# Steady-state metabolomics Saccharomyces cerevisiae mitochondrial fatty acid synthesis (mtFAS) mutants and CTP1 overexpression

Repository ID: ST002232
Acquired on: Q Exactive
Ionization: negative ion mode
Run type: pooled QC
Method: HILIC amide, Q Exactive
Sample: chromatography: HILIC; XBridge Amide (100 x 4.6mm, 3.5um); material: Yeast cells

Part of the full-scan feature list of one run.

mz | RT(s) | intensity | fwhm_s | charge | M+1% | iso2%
320.044 | 419 | 2.3e6 | 2 | - | - | -
317.102 | 419 | 1.8e6 | 1 | - | - | -
377.123 | 419 | 1.8e6 | 1 | - | - | -
254.924 | 419 | 1.6e6 | 2 | - | - | -
252.030 | 419 | 1.6e6 | 2 | - | - | -
256.922 | 419 | 1.5e6 | 2 | - | - | -
360.107 | 419 | 1.4e6 | 1 | - | - | -
227.005 | 419 | 1.2e6 | 2 | - | - | -
279.060 | 419 | 1.2e6 | 1 | - | - | -
277.044 | 419 | 1.1e6 | 1 | - | - | -
298.963 | 419 | 7.5e6 | 2 | 1 | 11 | -
453.191 | 419 | 6.2e6 | 1 | 1 | 19 | 48
368.101 | 419 | 4.2e6 | 2 | 1 | 15 | 39
238.940 | 419 | 3.2e6 | 2 | - | - | -
275.046 | 419 | 2.6e6 | 1 | - | - | -
363.107 | 419 | 2.6e6 | 2 | - | - | -
237.013 | 419 | 2.5e6 | 1 | - | - | -
225.007 | 419 | 2.3e6 | 2 | - | - | -
448.196 | 419 | 1.8e6 | 1 | - | - | -
365.102 | 419 | 1.4e6 | 2 | - | - | -
487.175 | 419 | 1.3e6 | 2 | - | - | -
322.042 | 419 | 1.1e6 | 1 | - | - | -
114.937 | 421 | 1.2e6 | 1 | - | - | -
109.041 | 421 | 3.7e6 | 1 | - | - | -
83.025 | 421 | 2.9e6 | 1 | - | - | -
122.036 | 421 | 1.6e6 | 2 | - | - | -
114.020 | 421 | 1.3e6 | 1 | - | - | -
124.052 | 421 | 1.2e6 | 1 | - | - | -
158.082 | 421 | 8.2e6 | 2 | - | - | -
111.020 | 421 | 4.0e6 | 2 | 1 | 6 | -
98.025 | 421 | 1.4e6 | 1 | - | - | -
131.085 | 421 | 1.2e6 | 2 | - | - | -
203.083 | 421 | 7.6e6 | 2 | 1 | 11 | -
123.902 | 421 | 7.0e6 | 1 | - | - | -
223.798 | 421 | 6.1e6 | 1 | - | - | -
134.865 | 421 | 5.2e6 | 1 | - | - | -
209.950 | 421 | 5.0e6 | 1 | - | - | -
368.101 | 421 | 4.9e6 | 2 | - | - | -
221.801 | 421 | 4.3e6 | 1 | - | - | -
136.892 | 421 | 3.5e6 | 1 | - | - | -
225.796 | 421 | 3.4e6 | 1 | - | - | -
146.926 | 421 | 3.2e6 | 6 | - | - | -
116.929 | 421 | 3.2e6 | 2 | - | - | -
243.062 | 421 | 2.7e6 | 2 | - | - | -
194.025 | 421 | 2.5e6 | 2 | - | - | -
349.034 | 421 | 2.5e6 | 1 | - | - | -
370.099 | 421 | 2.1e6 | 2 | 1 | 14 | -
163.908 | 421 | 2.0e6 | 1 | - | - | -
382.117 | 421 | 1.8e6 | 2 | 1 | 20 | 48
147.045 | 421 | 1.7e6 | 2 | 1 | 10 | 28
228.960 | 421 | 1.7e6 | 1 | - | - | -
148.925 | 421 | 1.6e6 | 6 | - | - | -
252.030 | 421 | 1.6e6 | 1 | - | - | -
212.835 | 421 | 1.6e6 | 1 | - | - | -
115.921 | 421 | 1.6e6 | 1 | - | - | -
125.900 | 421 | 1.5e6 | 2 | - | - | -
214.833 | 421 | 1.4e6 | 1 | - | - | -
287.052 | 421 | 1.3e6 | 2 | 1 | 20 | -
135.895 | 421 | 1.2e6 | 2 | - | - | -
351.032 | 421 | 1.2e6 | 1 | - | - | -
165.906 | 421 | 1.2e6 | 3 | - | - | -
196.023 | 421 | 1.1e6 | 2 | - | - | -
235.015 | 422 | 7.1e6 | 2 | 1 | 8 | 48
323.104 | 422 | 4.6e6 | 1 | 1 | 12 | 49
219.020 | 422 | 4.1e6 | 2 | 1 | 7 | 38
448.196 | 422 | 2.7e6 | 1 | 1 | 16 | 33
363.107 | 422 | 2.6e6 | 1 | - | - | -
317.102 | 422 | 2.1e6 | 1 | 1 | 10 | 43
377.123 | 422 | 1.7e6 | 1 | - | - | -
360.108 | 422 | 1.6e6 | 1 | - | - | -
365.102 | 422 | 1.5e6 | 2 | 1 | 16 | 20
283.164 | 422 | 1.2e6 | 1 | - | - | -
90.010 | 422 | 3.3e6 | 1 | - | - | -
93.010 | 422 | 2.5e6 | 6 | - | - | -
134.036 | 422 | 2.1e6 | 2 | - | - | -
131.037 | 422 | 2.0e6 | 1 | - | - | -
120.057 | 422 | 1.6e6 | 2 | - | - | -
148.052 | 422 | 1.5e6 | 2 | - | - | -
116.026 | 422 | 1.4e6 | 1 | - | - | -
114.937 | 422 | 1.4e6 | 2 | - | - | -
89.015 | 422 | 1.2e6 | 1 | - | - | -
120.021 | 422 | 1.2e6 | 1 | - | - | -
158.082 | 423 | 7.5e6 | 3 | - | - | -
109.041 | 423 | 4.8e6 | 1 | 1 | 5 | -
83.025 | 423 | 3.4e6 | 1 | - | - | -
91.030 | 423 | 2.9e6 | 1 | 1 | 7 | -
93.010 | 423 | 2.3e6 | 6 | - | - | -
148.052 | 423 | 2.0e6 | 1 | - | - | -
122.036 | 423 | 1.8e6 | 1 | - | - | -
124.052 | 423 | 1.8e6 | 1 | - | - | -
107.037 | 423 | 1.5e6 | 3 | - | - | -
136.052 | 423 | 1.4e6 | 5 | - | - | -
107.026 | 423 | 1.3e6 | 1 | - | - | -
92.026 | 423 | 1.3e6 | 2 | - | - | -
121.041 | 423 | 1.2e6 | 1 | - | - | -
95.025 | 423 | 1.2e6 | 2 | - | - | -
163.063 | 423 | 1.1e6 | 3 | - | - | -
132.057 | 424 | 2.2e6 | 2 | 1 | 8 | -
120.057 | 424 | 1.7e6 | 2 | - | - | -
145.052 | 424 | 1.3e6 | 2 | - | - | -
105.046 | 424 | 1.2e6 | 2 | - | - | -
171.068 | 424 | 1.2e6 | 2 | - | - | -
157.052 | 424 | 1.1e6 | 1 | - | - | -
453.191 | 424 | 6.0e6 | 1 | - | - | -
235.015 | 424 | 4.8e6 | 2 | - | - | -
203.083 | 424 | 4.4e6 | 2 | - | - | -
323.104 | 424 | 3.6e6 | 1 | - | - | -
368.101 | 424 | 3.2e6 | 2 | - | - | -
219.020 | 424 | 3.1e6 | 2 | - | - | -
455.189 | 424 | 2.3e6 | 1 | - | - | -
363.107 | 424 | 2.3e6 | 1 | - | - | -
317.102 | 424 | 1.6e6 | 2 | - | - | -
221.018 | 424 | 1.4e6 | 2 | - | - | -
114.937 | 424 | 1.4e6 | 2 | - | - | -
325.102 | 424 | 1.3e6 | 2 | - | - | -
360.108 | 424 | 1.3e6 | 1 | - | - | -
194.974 | 424 | 1.2e6 | 2 | - | - | -
132.868 | 425 | 8.6e6 | 2 | - | - | -
123.902 | 425 | 8.3e6 | 1 | - | - | -
157.026 | 425 | 5.4e6 | 2 | - | - | -
134.895 | 425 | 5.3e6 | 1 | - | - | -
116.929 | 425 | 4.8e6 | 2 | - | - | -
243.062 | 425 | 4.2e6 | 2 | 1 | 9 | -
111.020 | 425 | 3.1e6 | 1 | - | - | -
125.901 | 425 | 2.8e6 | 1 | - | - | -
136.863 | 425 | 2.8e6 | 1 | - | - | -
225.796 | 425 | 2.4e6 | 1 | - | - | -
115.921 | 425 | 2.0e6 | 1 | - | - | -
139.897 | 425 | 1.6e6 | 1 | - | - | -
212.835 | 425 | 1.4e6 | 1 | - | - | -
214.833 | 425 | 1.4e6 | 1 | - | - | -
153.031 | 425 | 1.1e6 | 2 | - | - | -
146.966 | 425 | 1.1e6 | 2 | - | - | -
101.000 | 426 | 1.2e6 | 3 | - | - | -
453.191 | 426 | 3.3e6 | 2 | - | - | -
235.015 | 426 | 3.1e6 | 2 | - | - | -
323.104 | 426 | 1.9e6 | 2 | - | - | -
455.189 | 426 | 1.4e6 | 2 | - | - | -
132.868 | 427 | 6.6e6 | 1 | - | - | -
164.072 | 427 | 5.3e6 | 1 | 1 | 10 | -
158.083 | 427 | 3.6e6 | 2 | - | - | -
116.929 | 427 | 3.5e6 | 1 | - | - | -
123.902 | 427 | 3.4e6 | 1 | - | - | -
134.865 | 427 | 3.4e6 | 1 | - | - | -
134.895 | 427 | 2.7e6 | 1 | - | - | -
146.926 | 427 | 2.4e6 | 1 | - | - | -
368.101 | 427 | 1.9e6 | 2 | - | - | -
363.107 | 427 | 1.7e6 | 2 | - | - | -
317.102 | 427 | 1.5e6 | 2 | - | - | -
237.013 | 427 | 1.4e6 | 2 | - | - | -
148.925 | 427 | 1.3e6 | 1 | - | - | -
115.921 | 427 | 1.2e6 | 1 | - | - | -
283.164 | 427 | 1.2e6 | 2 | - | - | -
139.897 | 427 | 1.2e6 | 1 | - | - | -
91.030 | 427 | 3.5e6 | 1 | - | - | -
83.025 | 427 | 3.3e6 | 1 | - | - | -
132.057 | 427 | 2.2e6 | 1 | - | - | -
145.052 | 427 | 1.7e6 | 1 | - | - | -
92.026 | 427 | 1.7e6 | 1 | - | - | -
148.052 | 427 | 1.7e6 | 3 | - | - | -
120.057 | 427 | 1.6e6 | 2 | - | - | -
118.042 | 427 | 1.5e6 | 1 | - | - | -
114.937 | 427 | 1.4e6 | 1 | - | - | -
131.037 | 427 | 1.3e6 | 3 | - | - | -
105.046 | 427 | 1.3e6 | 1 | - | - | -
157.052 | 427 | 1.2e6 | 2 | - | - | -
128.036 | 428 | 5.9e6 | 1 | - | - | -
83.025 | 429 | 2.6e6 | 1 | - | - | -
124.016 | 429 | 1.3e6 | 1 | - | - | -
93.010 | 430 | 2.0e6 | 4 | - | - | -
106.041 | 430 | 7.6e6 | 1 | - | - | -
164.072 | 430 | 3.0e6 | 2 | - | - | -
83.025 | 430 | 2.7e6 | 1 | 1 | 4 | -
109.041 | 430 | 2.6e6 | 2 | - | - | -
85.004 | 430 | 2.3e6 | 4 | 1 | 3 | -
158.082 | 430 | 2.2e6 | 2 | - | - | -
122.036 | 430 | 1.6e6 | 1 | - | - | -
111.020 | 430 | 1.5e6 | 2 | - | - | -
134.036 | 430 | 1.4e6 | 1 | - | - | -
98.025 | 430 | 1.2e6 | 2 | - | - | -
85.005 | 431 | 1.9e6 | 3 | - | - | -
128.036 | 431 | 4.6e6 | 2 | 1 | 6 | -
134.895 | 431 | 2.1e6 | 2 | - | - | -
83.025 | 431 | 1.4e6 | 2 | - | - | -
116.929 | 433 | 3.7e6 | 2 | - | - | -
282.084 | 433 | 1.6e6 | 2 | - | - | -
106.041 | 434 | 3.5e6 | 2 | - | - | -
93.010 | 435 | 1.5e6 | 7 | - | - | -
282.084 | 435 | 1.6e6 | 4 | - | - | -
164.072 | 437 | 1.7e6 | 2 | - | - | -
106.041 | 438 | 5.7e6 | 1 | 1 | 6 | 2
128.036 | 438 | 4.0e6 | 1 | - | - | -
109.041 | 438 | 2.3e6 | 1 | 1 | 5 | -
83.025 | 438 | 1.8e6 | 1 | - | - | -
158.082 | 438 | 1.5e6 | 1 | 1 | 10 | -
91.030 | 438 | 1.2e6 | 2 | 1 | 6 | -
98.025 | 438 | 1.2e6 | 1 | - | - | -
83.025 | 438 | 1.3e6 | 1 | - | - | -
128.036 | 439 | 6.5e6 | 1 | - | - | -
157.026 | 439 | 4.5e6 | 1 | - | - | -
215.033 | 439 | 2.3e6 | 1 | - | - | -
179.056 | 439 | 1.3e6 | 1 | - | - | -
134.865 | 441 | 3.8e6 | 5 | - | - | -
123.902 | 441 | 2.8e6 | 6 | - | - | -
223.798 | 441 | 2.7e6 | 2 | - | - | -
367.105 | 441 | 2.3e6 | 2 | 1 | 9 | -
221.801 | 441 | 2.0e6 | 2 | - | - | -
136.863 | 441 | 1.8e6 | 4 | - | - | -
225.796 | 441 | 1.4e6 | 2 | - | - | -
157.026 | 443 | 5.8e6 | 1 | 1 | 5 | -
113.036 | 443 | 5.8e6 | 2 | - | - | -
132.868 | 443 | 5.7e6 | 1 | - | - | -
106.041 | 443 | 3.2e6 | 1 | - | - | -
134.895 | 443 | 1.8e6 | 1 | - | - | -
199.038 | 443 | 1.6e6 | 1 | - | - | -
83.025 | 443 | 1.3e6 | 1 | - | - | -
109.041 | 443 | 1.3e6 | 2 | - | - | -
215.033 | 443 | 2.2e6 | 1 | - | - | -
179.056 | 443 | 1.4e6 | 1 | - | - | -
89.025 | 443 | 1.2e6 | 1 | - | - | -
83.025 | 444 | 1.4e6 | 1 | - | - | -
134.895 | 444 | 1.3e6 | 2 | - | - | -
132.868 | 445 | 5.6e6 | 2 | - | - | -
199.038 | 445 | 2.8e6 | 4 | 1 | 5 | 3
223.798 | 445 | 2.6e6 | 1 | - | - | -
164.072 | 445 | 1.2e6 | 2 | - | - | -
90.010 | 445 | 1.3e6 | 1 | 1 | 5 | -
215.033 | 447 | 5.9e6 | 2 | - | - | -
89.025 | 447 | 3.1e6 | 1 | - | - | -
71.014 | 447 | 2.0e6 | 2 | - | - | -
217.030 | 447 | 2.0e6 | 2 | - | - | -
113.025 | 447 | 1.9e6 | 2 | - | - | -
109.041 | 447 | 1.2e6 | 2 | - | - | -
116.929 | 447 | 3.6e6 | 2 | - | - | -
367.105 | 447 | 5.2e6 | 1 | - | - | -
221.801 | 447 | 2.5e6 | 4 | - | - | -
225.796 | 447 | 1.8e6 | 3 | - | - | -
366.109 | 447 | 1.3e6 | 2 | - | - | -
278.981 | 447 | 1.2e6 | 3 | 1 | 11 | -
215.033 | 448 | 8.6e6 | 1 | 1 | 7 | 32
179.056 | 448 | 4.6e6 | 1 | 1 | 8 | -
89.025 | 448 | 3.9e6 | 1 | - | - | -
308.099 | 448 | 3.9e6 | 3 | - | - | -
148.044 | 448 | 3.9e6 | 1 | - | - | -
71.014 | 448 | 2.1e6 | 1 | - | - | -
113.036 | 449 | 1.8e6 | 2 | - | - | -
217.030 | 449 | 2.0e6 | 1 | - | - | -
71.014 | 449 | 1.5e6 | 1 | - | - | -
130.091 | 449 | 1.5e6 | 2 | - | - | -
367.105 | 450 | 4.7e6 | 1 | 1 | 13 | 3
366.109 | 450 | 1.2e6 | 2 | - | - | -
221.801 | 450 | 2.1e6 | 2 | - | - | -
132.868 | 450 | 7.4e6 | 2 | - | - | -
179.056 | 450 | 5.8e6 | 1 | 1 | 7 | 2
134.865 | 450 | 4.3e6 | 7 | - | - | -
308.099 | 450 | 3.7e6 | 1 | - | - | -
223.798 | 450 | 2.7e6 | 2 | - | - | -
136.863 | 450 | 1.9e6 | 2 | - | - | -
89.025 | 450 | 5.3e6 | 1 | 1 | 4 | 1
71.014 | 450 | 3.2e6 | 1 | - | - | -
113.025 | 450 | 3.1e6 | 1 | 1 | 6 | -
83.025 | 450 | 1.9e6 | 1 | - | - | -
109.041 | 450 | 1.8e6 | 1 | - | - | -
101.025 | 450 | 1.6e6 | 1 | - | - | -
143.035 | 450 | 1.5e6 | 1 | - | - | -
161.046 | 450 | 1.3e6 | 1 | 1 | 7 | -
87.009 | 450 | 1.2e6 | 1 | - | - | -
83.025 | 451 | 1.3e6 | 1 | - | - | -
367.105 | 452 | 3.6e6 | 1 | - | - | -
106.041 | 452 | 4.6e6 | 2 | - | - | -
71.014 | 452 | 2.6e6 | 2 | - | - | -
113.025 | 452 | 2.6e6 | 2 | - | - | -
109.041 | 452 | 1.4e6 | 2 | 1 | 6 | -
179.056 | 452 | 6.7e6 | 3 | - | - | -
89.025 | 452 | 5.7e6 | 3 | - | - | -
161.046 | 452 | 1.4e6 | 3 | - | - | -
132.868 | 453 | 8.0e6 | 1 | - | - | -
136.863 | 453 | 2.8e6 | 4 | - | - | -
123.902 | 453 | 2.6e6 | 1 | - | - | -
328.107 | 453 | 2.2e6 | 3 | 1 | 11 | -
163.909 | 453 | 1.3e6 | 4 | - | - | -
134.866 | 453 | 5.5e6 | 4 | - | - | -
143.035 | 453 | 1.4e6 | 4 | - | - | -
101.025 | 453 | 1.3e6 | 1 | 1 | 6 | -
116.929 | 454 | 4.8e6 | 2 | - | - | -
106.041 | 454 | 2.1e6 | 2 | - | - | -
123.902 | 455 | 3.9e6 | 3 | - | - | -
308.099 | 455 | 8.3e6 | 2 | - | - | -
367.105 | 455 | 6.4e6 | 3 | 1 | 14 | -
223.798 | 455 | 5.6e6 | 4 | - | - | -
221.801 | 455 | 4.3e6 | 4 | - | - | -
199.038 | 455 | 3.6e6 | 4 | - | - | -
225.796 | 455 | 2.9e6 | 4 | - | - | -
278.981 | 455 | 1.6e6 | 4 | - | - | -
366.109 | 455 | 1.5e6 | 4 | - | - | -
125.901 | 455 | 1.3e6 | 4 | - | - | -
134.895 | 455 | 1.2e6 | 4 | - | - | -
227.961 | 455 | 1.2e6 | 2 | - | - | -
101.025 | 456 | 1.4e6 | 1 | - | - | -
116.929 | 457 | 3.8e6 | 1 | - | - | -
94.981 | 457 | 1.8e6 | 1 | - | - | -
101.025 | 457 | 1.7e6 | 1 | - | - | -
85.004 | 457 | 1.2e6 | 1 | - | - | -
85.030 | 457 | 1.2e6 | 1 | 1 | 4 | -
87.009 | 457 | 1.2e6 | 2 | - | - | -
179.056 | 458 | 7.2e6 | 1 | 1 | 7 | -
89.025 | 458 | 6.5e6 | 1 | 1 | 3 | 1
113.025 | 458 | 3.8e6 | 1 | 1 | 6 | -
71.014 | 458 | 3.7e6 | 1 | 1 | 3 | -
161.046 | 458 | 1.7e6 | 1 | - | - | -
143.035 | 458 | 1.7e6 | 1 | - | - | -
106.041 | 458 | 3.9e6 | 2 | 1 | 6 | -
83.025 | 458 | 1.3e6 | 2 | - | - | -
94.981 | 459 | 1.8e6 | 1 | - | - | -
85.004 | 459 | 1.6e6 | 1 | - | - | -
109.041 | 459 | 1.3e6 | 2 | - | - | -
93.010 | 459 | 1.2e6 | 5 | - | - | -
367.105 | 460 | 3.9e6 | 2 | 1 | 11 | 3
278.981 | 460 | 2.2e6 | 1 | 1 | 10 | -
89.025 | 460 | 7.7e6 | 1 | - | - | -
134.865 | 460 | 7.5e6 | 2 | - | - | -
106.041 | 460 | 6.3e6 | 1 | 1 | 5 | 1
116.929 | 460 | 6.1e6 | 2 | - | - | -
217.030 | 460 | 5.7e6 | 2 | - | - | -
223.798 | 460 | 5.5e6 | 2 | - | - | -
227.961 | 460 | 5.2e6 | 2 | - | - | -
134.895 | 460 | 5.1e6 | 2 | - | - | -
123.902 | 460 | 4.8e6 | 2 | - | - | -
221.801 | 460 | 4.2e6 | 2 | - | - | -
113.025 | 460 | 4.2e6 | 1 | - | - | -
71.014 | 460 | 4.2e6 | 2 | - | - | -
136.863 | 460 | 3.7e6 | 2 | - | - | -
225.796 | 460 | 3.1e6 | 2 | - | - | -
161.046 | 460 | 2.0e6 | 1 | 1 | 7 | -
143.035 | 460 | 1.9e6 | 2 | - | - | -
101.025 | 460 | 1.8e6 | 2 | - | - | -
125.901 | 460 | 1.7e6 | 2 | - | - | -
136.892 | 460 | 1.6e6 | 2 | - | - | -
279.060 | 460 | 1.6e6 | 2 | 1 | 11 | -
109.041 | 460 | 1.4e6 | 1 | - | - | -
328.107 | 460 | 1.4e6 | 1 | 1 | 10 | -
85.030 | 460 | 1.3e6 | 1 | - | - | -
163.908 | 460 | 1.3e6 | 4 | - | - | -
83.025 | 460 | 1.3e6 | 1 | - | - | -
119.035 | 460 | 1.2e6 | 2 | - | - | -
87.009 | 460 | 1.2e6 | 2 | - | - | -
111.020 | 460 | 1.1e6 | 1 | - | - | -
115.921 | 460 | 1.1e6 | 2 | - | - | -
113.025 | 462 | 1.6e6 | 1 | - | - | -
83.025 | 462 | 1.6e6 | 1 | - | - | -
117.020 | 462 | 1.5e6 | 1 | - | - | -
75.009 | 462 | 1.2e6 | 1 | - | - | -
279.060 | 462 | 1.1e6 | 2 | - | - | -
85.004 | 463 | 1.6e6 | 3 | - | - | -
179.056 | 463 | 6.2e6 | 1 | 1 | 7 | -
89.025 | 463 | 5.5e6 | 1 | - | - | -
130.088 | 463 | 4.0e6 | 2 | - | - | -
71.014 | 463 | 3.4e6 | 1 | 1 | 4 | -
113.025 | 463 | 3.4e6 | 2 | 1 | 4 | -
161.046 | 463 | 1.7e6 | 1 | - | - | -
101.025 | 463 | 1.6e6 | 2 | - | - | -
143.035 | 463 | 1.5e6 | 2 | 1 | 5 | -
94.981 | 463 | 1.4e6 | 2 | - | - | -
87.009 | 463 | 1.2e6 | 2 | - | - | -
98.025 | 463 | 1.2e6 | 2 | - | - | -
85.030 | 463 | 1.1e6 | 1 | - | - | -
223.798 | 463 | 8.4e6 | 1 | - | - | -
221.800 | 463 | 6.5e6 | 1 | - | - | -
116.929 | 463 | 6.0e6 | 2 | - | - | -
123.902 | 463 | 5.5e6 | 1 | - | - | -
225.796 | 463 | 4.7e6 | 1 | - | - | -
136.863 | 463 | 3.3e6 | 1 | - | - | -
278.981 | 463 | 2.9e6 | 1 | - | - | -
134.895 | 463 | 2.9e6 | 1 | - | - | -
227.961 | 463 | 2.7e6 | 1 | - | - | -
366.109 | 463 | 2.7e6 | 1 | - | - | -
214.833 | 463 | 1.9e6 | 1 | - | - | -
125.900 | 463 | 1.6e6 | 1 | - | - | -
164.072 | 463 | 1.4e6 | 2 | 1 | 9 | -
328.107 | 463 | 1.3e6 | 1 | - | - | -
163.908 | 463 | 1.3e6 | 1 | - | - | -
135.971 | 463 | 1.2e6 | 1 | - | - | -
424.031 | 463 | 1.2e6 | 1 | 1 | 21 | -
106.041 | 464 | 4.6e6 | 1 | 1 | 7 | -
83.025 | 464 | 2.7e6 | 1 | - | - | -
90.010 | 464 | 2.2e6 | 1 | 1 | 6 | -
117.020 | 464 | 2.2e6 | 2 | - | - | -
120.021 | 464 | 1.9e6 | 1 | - | - | -
75.009 | 464 | 1.8e6 | 1 | - | - | -
93.010 | 464 | 1.8e6 | 1 | 1 | 4 | -
122.036 | 464 | 1.7e6 | 1 | - | - | -
124.016 | 464 | 1.6e6 | 1 | - | - | -
108.021 | 464 | 1.5e6 | 1 | - | - | -
101.000 | 464 | 1.4e6 | 1 | - | - | -
109.041 | 464 | 1.4e6 | 2 | 1 | 5 | -
91.030 | 464 | 1.4e6 | 1 | - | - | -
134.036 | 464 | 1.4e6 | 1 | - | - | -
215.033 | 465 | 8.4e6 | 2 | 1 | 7 | 33
132.868 | 465 | 6.9e6 | 4 | - | - | -
148.044 | 465 | 6.5e6 | 1 | 1 | 8 | -
